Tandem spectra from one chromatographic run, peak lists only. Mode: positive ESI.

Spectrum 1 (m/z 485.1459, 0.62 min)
485.1463 100
425.1273 35
71.0627 14
245.0493 13
443.1446 10
119.0855 8
203.0241 7
365.0819 5
460.9900 5
424.9719 4
263.0575 3
98.9781 3
124.9908 3
178.1129 2
365.0934 2
261.0408 2
128.9537 1
185.0076 1
110.9780 1

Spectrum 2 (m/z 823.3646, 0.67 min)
437.1934 100
409.1612 34
823.3608 19

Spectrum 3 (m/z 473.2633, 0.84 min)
473.2640 100
59.0619 37
413.0887 2
230.2456 2
376.8572 2
357.1457 2
256.9670 2
428.9353 1
371.1678 1
310.8995 1

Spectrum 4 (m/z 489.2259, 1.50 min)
489.2275 100
105.0702 63
119.0496 20
369.1721 15
383.1474 10
249.1119 9
429.0131 5
247.0945 4
301.1346 3
293.1000 3
447.0999 2
209.1319 2
369.0909 2
79.0567 2

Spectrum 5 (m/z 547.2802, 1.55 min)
547.2772 100
59.0623 16
119.0843 6
530.3751 4
503.0052 2
133.0829 1
59.0892 1

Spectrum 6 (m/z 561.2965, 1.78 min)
561.2956 100
59.0623 16
500.9539 4
316.1544 1
456.9755 1
414.2940 1

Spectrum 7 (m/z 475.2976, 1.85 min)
363.1715 100
475.2995 85
307.1080 61
419.2343 55
251.0453 47
414.9532 23
256.9628 17
355.2214 11
432.9658 10
295.1957 8
415.1600 7
306.1474 5
457.3326 4
88.1117 4
59.0637 4
274.9753 4
415.1273 4
393.3084 3

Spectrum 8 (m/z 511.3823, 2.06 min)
184.0731 100
493.3480 45
185.0759 31
104.1072 23
124.9994 7
105.1106 6
328.2920 6
86.0970 4
509.7199 4

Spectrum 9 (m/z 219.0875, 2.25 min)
98.9762 100
159.0330 28
158.9964 13
177.0412 6
54.9882 6
71.9536 5
203.1426 5
116.9872 4
56.9657 4

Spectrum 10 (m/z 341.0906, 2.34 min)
341.0917 100
152.0607 11
228.0925 6
301.1402 6
280.9744 4
247.0473 4
165.0672 4
229.0378 3
280.9240 3
227.0847 3
265.0613 2
166.0752 2
251.0452 2
91.0544 2
167.0852 2
215.0243 2
296.9524 1
304.8974 1
298.9353 1
283.2090 1
281.2437 1
214.9510 1

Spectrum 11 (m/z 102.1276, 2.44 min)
102.1290 100
60.0470 79
60.0835 31
58.0676 5
74.0975 3

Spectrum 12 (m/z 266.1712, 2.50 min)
266.1721 100
150.0257 47
149.0220 42
165.0044 7
206.0869 6
249.1848 3
88.1105 2
231.1231 1

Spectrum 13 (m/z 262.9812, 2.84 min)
262.9813 100
104.9911 66
143.0543 52
203.1103 43
101.0096 29
180.9765 11
204.9394 11
203.0758 10
161.0647 9
101.9508 7
82.9987 6
143.0194 5
128.9544 5
119.0203 5
100.9755 4
162.0083 3
220.9731 2

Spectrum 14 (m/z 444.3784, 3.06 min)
444.3785 100
59.0621 81
427.3907 6
324.2289 4
315.2527 4
311.2957 3
384.8183 3

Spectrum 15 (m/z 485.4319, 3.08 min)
485.4337 100
100.1131 97
83.0868 11
296.9574 5
55.0581 4
425.8210 4
123.0402 4
244.1894 3
137.0946 3

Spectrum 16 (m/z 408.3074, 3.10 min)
250.1766 100
221.1745 58
408.3073 58
266.1708 30
362.3023 20
406.2940 18
195.1226 18
391.3425 15
81.0182 15
206.1512 11
192.1358 7
220.1649 6
178.1198 6
248.1621 6
222.1814 6
94.0268 6
164.1030 5
151.0961 4
150.0880 4
236.1622 4
149.0235 3
249.1678 3

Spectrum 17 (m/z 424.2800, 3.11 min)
424.2828 100
237.1486 48
266.1515 20
239.1490 19
327.2269 18
407.3317 17
406.3266 10
323.2218 9
96.9960 7
133.0821 4
341.2345 4
222.1216 4
85.1026 3

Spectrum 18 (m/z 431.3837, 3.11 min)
312.2964 100
311.2922 23
59.0595 18
173.1291 15
88.1201 14
130.0903 13
163.1488 8
371.2299 7

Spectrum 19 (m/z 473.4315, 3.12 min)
88.1128 100
88.0770 80
413.2650 23
149.0208 9
195.0354 7
59.0622 4

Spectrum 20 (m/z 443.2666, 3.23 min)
443.2658 100
309.2091 99
327.2190 40
383.2453 13
323.2229 10
345.2314 5
341.2342 4
401.2600 3

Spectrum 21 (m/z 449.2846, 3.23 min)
367.2811 100
449.2832 45
389.2638 25
315.2242 14
104.9921 8

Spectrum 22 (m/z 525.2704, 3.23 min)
465.2468 100
525.2679 31
391.2127 24
213.0045 10
409.2205 4
405.2236 3

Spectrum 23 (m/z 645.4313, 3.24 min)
301.1403 100
367.2820 14
645.4332 8
451.2021 4

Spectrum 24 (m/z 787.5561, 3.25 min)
443.2662 100
787.5596 99
727.5381 47
309.2089 18
695.5092 15
383.2461 14
635.4927 14
327.2202 12
401.2563 11
653.5018 10

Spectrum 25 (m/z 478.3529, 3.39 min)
88.1124 100
88.0760 21
478.3517 19

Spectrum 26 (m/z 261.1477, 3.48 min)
98.9756 100
140.0012 23
99.9787 23
159.0324 21
141.0046 18
160.0355 15
158.9949 9
159.9985 7
177.0407 7
201.0605 6
116.9858 5

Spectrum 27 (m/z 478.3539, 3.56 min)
88.1122 100
88.0760 21
478.3510 16

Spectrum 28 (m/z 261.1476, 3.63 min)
98.9751 100
160.0350 34
159.0334 26
140.0017 26
141.0046 22
99.9800 20
158.9948 17
201.0590 12
177.0432 10
140.9627 8
159.9969 7
116.9859 5
54.9884 5
178.0442 4
71.9528 4
57.0775 3
140.9847 3
218.9817 3

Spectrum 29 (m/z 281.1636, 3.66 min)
151.0274 100
150.0261 85
149.0224 72
207.0898 14
281.1674 12
121.0269 6
206.0883 5
122.0312 4
123.0323 4
100.9735 4
205.0848 4
158.9962 3

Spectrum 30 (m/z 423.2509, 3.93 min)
423.2482 100
258.9675 6
154.9347 5
363.0384 5
145.0986 2
362.9738 2
228.9017 1

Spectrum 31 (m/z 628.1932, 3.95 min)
371.1012 100
355.0683 90
628.1925 57
223.0623 26
445.1179 23
281.0496 18
266.9982 15
341.0157 14
429.0886 12
297.0819 7
593.1567 6
285.0095 6
611.1624 4
207.0298 4
299.0607 4

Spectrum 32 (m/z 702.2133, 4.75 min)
702.2125 100
355.0686 73
371.1004 68
445.1190 48
429.0875 48
341.0168 29
281.0498 18
223.0627 16
667.1727 14
266.9981 12
297.0813 12
359.0273 6
299.0611 5
519.1367 4
285.0088 3
207.0313 3
315.0925 3
149.0435 2
651.1419 2

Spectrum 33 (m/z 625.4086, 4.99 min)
625.4077 100
105.0700 19
519.3251 2
607.3917 2
565.8544 1
503.3270 1
607.4078 1
565.2957 1
465.3028 1
79.0560 1
383.2750 1
623.4362 1

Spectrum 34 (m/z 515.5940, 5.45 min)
515.5943 100
212.2371 12
355.3190 10
213.2387 7
88.1127 4
395.3181 2
89.1148 2
231.1060 2
499.3669 2
498.4613 2
455.2500 1
229.1647 1
497.8338 1
354.3149 1
416.9339 1

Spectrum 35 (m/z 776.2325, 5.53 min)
776.2309 100
355.0683 51
371.0998 49
445.1194 23
429.0878 21
341.0170 16
281.0500 15
503.1076 14
741.1939 10
297.0815 8
223.0623 7
299.0611 6
519.1383 6
266.9998 6
389.1079 4
359.0284 4
415.0304 3
773.7105 3
207.0326 2

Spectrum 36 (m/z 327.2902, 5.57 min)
327.2878 100
98.9839 35
215.0254 24
250.9983 20
152.0609 19
174.9906 16
251.0443 13
153.0695 10
233.0340 8
168.0555 8
227.0853 5
228.0941 4
77.0394 4
229.0988 3
310.2283 3
309.0680 2
109.1026 2
151.0539 2
57.0726 2
253.2527 2
85.1010 2
309.2412 2

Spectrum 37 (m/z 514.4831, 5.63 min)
88.1126 100
514.4805 86
88.0764 28
212.2352 22
413.2607 21
497.4480 20
479.4336 18
436.8366 10
394.9070 10
454.7829 9
418.8125 8
394.8312 8
497.3794 7
454.3386 7
267.1183 7
412.3019 7
334.8293 6
329.2053 6
497.4849 5
410.7716 5
125.0192 5
247.1315 4

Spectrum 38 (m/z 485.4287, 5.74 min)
485.4321 100
59.0614 51
59.0690 19
468.3489 11
425.8150 8
425.1163 8
365.8079 7
425.3273 5
100.1129 5
338.9401 5
467.4529 3
366.8316 2
83.0839 2

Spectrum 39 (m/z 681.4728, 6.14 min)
681.4714 100
119.0849 27
561.3750 2
664.4602 1
663.4638 1

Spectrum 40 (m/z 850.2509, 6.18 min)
850.2499 100
355.0691 44
371.1005 34
445.1187 20
429.0880 17
815.2125 15
341.0170 11
281.0503 9
503.1058 6
266.9982 4
223.0624 4
297.0817 4
519.1377 4
577.1256 3
299.0612 3
359.0285 3
415.0347 2
285.0086 1

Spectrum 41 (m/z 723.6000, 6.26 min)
723.5960 100
664.5229 32
540.5309 16
510.5207 2
534.5177 1
516.5088 1

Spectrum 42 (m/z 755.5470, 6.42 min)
755.5428 100
696.4709 30
556.5058 10
680.4959 8
572.4783 3
162.9549 2
516.5069 1
739.5754 1

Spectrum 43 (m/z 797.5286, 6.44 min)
797.5296 100
739.5707 76
581.5397 38
680.4982 33
556.5051 13
580.5364 12
579.5354 8
780.5629 7

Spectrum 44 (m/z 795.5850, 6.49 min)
579.5336 100
778.5603 12
795.5844 8

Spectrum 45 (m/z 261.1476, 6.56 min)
98.9752 100
160.0373 39
140.0017 38
141.0061 33
159.0318 24
99.9795 23
158.9973 20
54.9865 13
220.0873 12
201.0234 12
201.0604 9
220.0549 7
218.9801 7
101.0144 7
242.9678 5
99.0433 5
200.0551 5
191.0717 5
159.9977 4
140.9617 4
99.0103 3

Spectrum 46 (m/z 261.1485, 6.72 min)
98.9749 100
141.0036 34
140.0004 27
160.0363 27
99.9813 21
141.0353 18
201.0583 15
159.0320 12
158.0115 9
216.1002 5
159.0991 5
159.9998 4
116.9826 3

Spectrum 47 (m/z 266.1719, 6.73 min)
150.0255 100
149.0226 98
266.1718 68
206.0892 11
121.0299 10
224.1047 4
122.0328 4
137.0587 4
57.0730 3

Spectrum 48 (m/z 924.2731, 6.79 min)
924.2671 100
355.0679 26
429.0865 24
371.1021 19
889.2308 13
445.1215 10
341.0133 8
281.0499 6
223.0620 6
297.0770 3
577.1179 3
415.0356 3
285.0168 3
359.0283 3
221.0809 3
266.9986 2
915.5241 2
846.6871 2
846.0179 2
836.5660 2
519.1318 1
503.1097 1

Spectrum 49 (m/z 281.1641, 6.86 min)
151.0272 100
150.0257 76
149.0221 59
207.0905 14
281.1651 13
206.0871 6
123.0338 6
121.0284 5
205.0826 3

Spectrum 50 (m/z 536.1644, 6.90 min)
536.1640 100
281.0497 90
503.1063 36
519.1382 27
415.0350 27
299.0603 21
326.9655 16
147.0644 10
341.0164 10
149.0441 6
221.0824 6
265.0174 4
344.9749 4
223.0617 3

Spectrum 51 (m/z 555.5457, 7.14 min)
537.5333 100
265.2703 33
266.2736 24
264.2658 13
555.5391 13
267.2755 10
519.5226 9
535.5283 5
284.2842 5
254.2734 5
253.2702 4
517.5153 4
283.2814 3

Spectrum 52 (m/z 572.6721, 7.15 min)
264.2662 100
355.2802 53
352.2514 52
334.2491 51
383.3171 33
383.2411 22
267.2724 18
425.3223 12
313.2390 10

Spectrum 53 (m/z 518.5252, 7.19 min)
518.5206 100
265.2718 91
264.2684 48
266.2744 43
503.1081 3

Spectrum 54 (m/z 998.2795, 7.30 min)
998.2918 100
371.1005 22
355.0701 20
445.1199 16
429.0894 14
963.2549 10
503.1068 7
281.0497 6
341.0175 4
938.4765 3
519.1411 2
297.0828 2
266.9956 2
221.0842 1
299.0622 1
720.5626 1
359.0300 1
579.5436 1

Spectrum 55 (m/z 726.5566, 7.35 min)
726.5576 100
579.5341 31
683.5186 18
413.2669 5
585.5446 3
148.0344 3
602.5195 3
146.9838 2
580.5314 2
456.3012 2

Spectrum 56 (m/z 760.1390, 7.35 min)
579.5316 100
628.2711 30
603.8962 26
715.4534 19
671.3091 15
758.5067 14
445.1978 14
739.0328 13
492.3366 13
717.4576 13
625.4217 9
758.5320 7
463.2076 6
671.3276 6
508.2498 5
757.9167 5
327.2885 4
492.3501 4
433.2797 4
184.0736 3

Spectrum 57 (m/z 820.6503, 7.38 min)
762.5992 100
184.0724 18
820.6499 13
760.5073 9

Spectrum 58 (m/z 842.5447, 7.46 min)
842.5406 100
784.5828 55
725.5078 13
601.5164 6
579.5340 2

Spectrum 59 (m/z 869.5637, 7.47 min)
869.5599 100
784.5818 78
725.5076 13
601.5159 6

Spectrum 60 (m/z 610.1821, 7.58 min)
610.1824 100
355.0699 56
281.0489 11
266.9973 10
221.0834 6
400.9852 6
575.5002 4
415.0365 3
577.1314 3
285.0098 2
299.0596 2
147.0654 2
371.0968 2

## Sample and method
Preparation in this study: Serum lipid extraction.
Material: lipid standards
Method: LC-QTOF positive mode
Run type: standard
Title: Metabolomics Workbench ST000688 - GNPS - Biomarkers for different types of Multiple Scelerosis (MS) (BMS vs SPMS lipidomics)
